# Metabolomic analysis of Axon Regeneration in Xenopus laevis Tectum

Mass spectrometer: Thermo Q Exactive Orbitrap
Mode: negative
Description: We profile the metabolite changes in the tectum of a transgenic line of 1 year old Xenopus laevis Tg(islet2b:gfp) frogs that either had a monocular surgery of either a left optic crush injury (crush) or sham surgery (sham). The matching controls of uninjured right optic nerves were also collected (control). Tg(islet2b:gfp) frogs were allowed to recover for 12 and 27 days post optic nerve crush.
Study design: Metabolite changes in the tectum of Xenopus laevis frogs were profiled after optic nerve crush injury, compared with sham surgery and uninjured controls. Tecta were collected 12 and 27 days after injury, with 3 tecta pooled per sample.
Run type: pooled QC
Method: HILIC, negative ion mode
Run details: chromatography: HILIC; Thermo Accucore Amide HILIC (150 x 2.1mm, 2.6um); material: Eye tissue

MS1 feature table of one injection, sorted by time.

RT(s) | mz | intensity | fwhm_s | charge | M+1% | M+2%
216 | 94.9239 | 2.0e3 | 15 | - | - | -
216 | 139.8961 | 1.8e3 | 42 | - | - | -
216 | 130.9290 | 1.4e3 | 41 | - | - | -
218 | 129.9748 | 1.4e4 | 24 | - | - | -
218 | 135.0038 | 1.2e4 | 44 | - | - | -
218 | 94.0035 | 1.1e4 | 15 | - | - | -
218 | 85.9984 | 1.0e4 | 17 | - | - | -
218 | 182.9880 | 8.1e3 | 80 | - | - | -
218 | 172.0264 | 7.5e3 | 17 | - | - | -
218 | 167.9312 | 6.8e3 | 35 | - | - | -
218 | 196.9465 | 4.7e3 | 11 | - | - | -
218 | 207.9182 | 4.1e3 | 43 | - | - | -
218 | 433.2363 | 3.0e3 | 26 | - | - | -
218 | 227.1301 | 2.7e3 | 59 | - | - | -
218 | 199.7983 | 2.0e3 | 33 | - | - | -
220 | 178.8149 | 1.9e4 | 43 | - | - | -
220 | 139.0010 | 1.6e4 | 25 | - | - | -
220 | 197.8113 | 1.5e4 | 15 | - | - | -
220 | 159.8687 | 1.4e4 | 17 | - | - | -
220 | 227.7938 | 1.2e4 | 42 | - | - | -
220 | 219.0907 | 1.1e4 | 49 | - | - | -
220 | 241.7580 | 1.0e4 | 33 | - | - | -
220 | 264.1357 | 9.9e3 | 48 | - | - | -
220 | 216.8767 | 9.7e3 | 15 | - | - | -
220 | 109.9985 | 9.1e3 | 34 | - | - | -
220 | 243.7553 | 7.9e3 | 21 | - | - | -
220 | 163.9074 | 7.7e3 | 41 | - | - | -
220 | 220.8141 | 7.2e3 | 17 | - | - | -
220 | 239.7604 | 7.1e3 | 26 | - | - | -
220 | 287.1517 | 6.5e3 | 48 | - | - | -
220 | 110.9747 | 6.1e3 | 23 | - | - | -
220 | 90.9973 | 5.4e3 | 11 | - | - | -
220 | 146.9075 | 5.4e3 | 19 | - | - | -
220 | 408.1795 | 5.1e3 | 29 | - | - | -
220 | 180.8117 | 4.8e3 | 33 | - | - | -
220 | 132.8639 | 4.8e3 | 18 | - | - | -
220 | 286.0896 | 4.1e3 | 15 | - | - | -
220 | 268.1824 | 4.0e3 | 25 | - | - | -
220 | 183.8974 | 4.0e3 | 41 | - | - | -
220 | 180.8130 | 3.7e3 | 37 | - | - | -
220 | 235.0775 | 3.7e3 | 33 | - | - | -
220 | 141.0197 | 3.4e3 | 19 | - | - | -
220 | 235.0898 | 3.1e3 | 28 | - | - | -
220 | 268.0765 | 3.1e3 | 20 | - | - | -
220 | 124.9540 | 3.0e3 | 31 | - | - | -
220 | 90.9868 | 2.7e3 | 28 | - | - | -
220 | 267.7483 | 2.6e3 | 15 | - | - | -
220 | 805.5805 | 2.6e3 | 31 | - | - | -
220 | 112.9980 | 2.5e3 | 13 | - | - | -
220 | 112.9723 | 2.5e3 | 68 | - | - | -
220 | 160.0067 | 2.5e3 | 41 | - | - | -
220 | 387.0783 | 2.5e3 | 30 | - | - | -
220 | 201.1160 | 2.4e3 | 35 | - | - | -
220 | 777.5493 | 2.4e3 | 23 | - | - | -
220 | 229.7909 | 2.4e3 | 19 | - | - | -
220 | 91.0146 | 2.4e3 | 17 | - | - | -
220 | 116.0243 | 2.3e3 | 17 | - | - | -
220 | 405.2052 | 2.3e3 | 16 | - | - | -
220 | 148.9057 | 2.3e3 | 13 | - | - | -
220 | 90.9890 | 2.1e3 | 26 | - | - | -
220 | 152.9247 | 2.1e3 | 40 | - | - | -
220 | 299.8665 | 2.1e3 | 19 | - | - | -
220 | 100.9036 | 1.9e3 | 20 | - | - | -
220 | 94.0101 | 1.9e3 | 15 | - | - | -
220 | 294.1796 | 1.9e3 | 25 | - | - | -
220 | 261.8133 | 1.7e3 | 15 | - | - | -
220 | 112.9917 | 1.6e3 | 19 | - | - | -
223 | 197.8026 | 1.7e4 | 23 | - | - | -
223 | 126.9349 | 1.7e4 | 93 | - | - | -
223 | 176.8168 | 1.6e4 | 43 | - | - | -
223 | 178.8796 | 3.7e3 | 17 | - | - | -
223 | 118.9643 | 2.4e3 | 36 | - | - | -
223 | 245.7524 | 2.2e3 | 30 | - | - | -
223 | 159.0067 | 1.7e3 | 24 | - | - | -
225 | 172.0771 | 6.8e3 | 26 | - | - | -
225 | 162.9020 | 6.6e3 | 47 | - | - | -
225 | 112.9877 | 6.1e3 | 21 | - | - | -
225 | 172.0578 | 4.5e3 | 21 | - | - | -
225 | 165.9057 | 3.1e3 | 21 | - | - | -
225 | 172.1191 | 3.0e3 | 27 | - | - | -
225 | 248.8872 | 2.6e3 | 39 | - | - | -
225 | 222.8112 | 2.3e3 | 15 | - | - | -
225 | 112.9901 | 2.1e3 | 21 | - | - | -
225 | 165.9987 | 1.8e3 | 48 | - | - | -
225 | 109.0396 | 1.8e3 | 27 | - | - | -
227 | 500.2790 | 1.2e4 | 27 | 1 | 37 | -
227 | 91.0111 | 7.5e3 | 11 | - | - | -
227 | 90.9793 | 5.8e3 | 11 | - | - | -
227 | 498.2634 | 5.2e3 | 31 | - | - | -
227 | 112.9971 | 2.2e3 | 58 | - | - | -
231 | 172.0271 | 9.5e3 | 56 | - | - | -
231 | 94.9797 | 7.7e3 | 27 | - | - | -
231 | 199.8007 | 4.7e3 | 16 | - | - | -
231 | 230.0073 | 3.0e3 | 39 | - | - | -
231 | 879.1764 | 2.5e3 | 26 | - | - | -
231 | 150.0023 | 2.3e3 | 35 | - | - | -
231 | 297.1534 | 2.1e3 | 20 | - | - | -
231 | 332.9225 | 2.1e3 | 17 | - | - | -
231 | 898.3389 | 1.8e3 | 24 | - | - | -
231 | 108.9345 | 1.8e3 | 14 | - | - | -
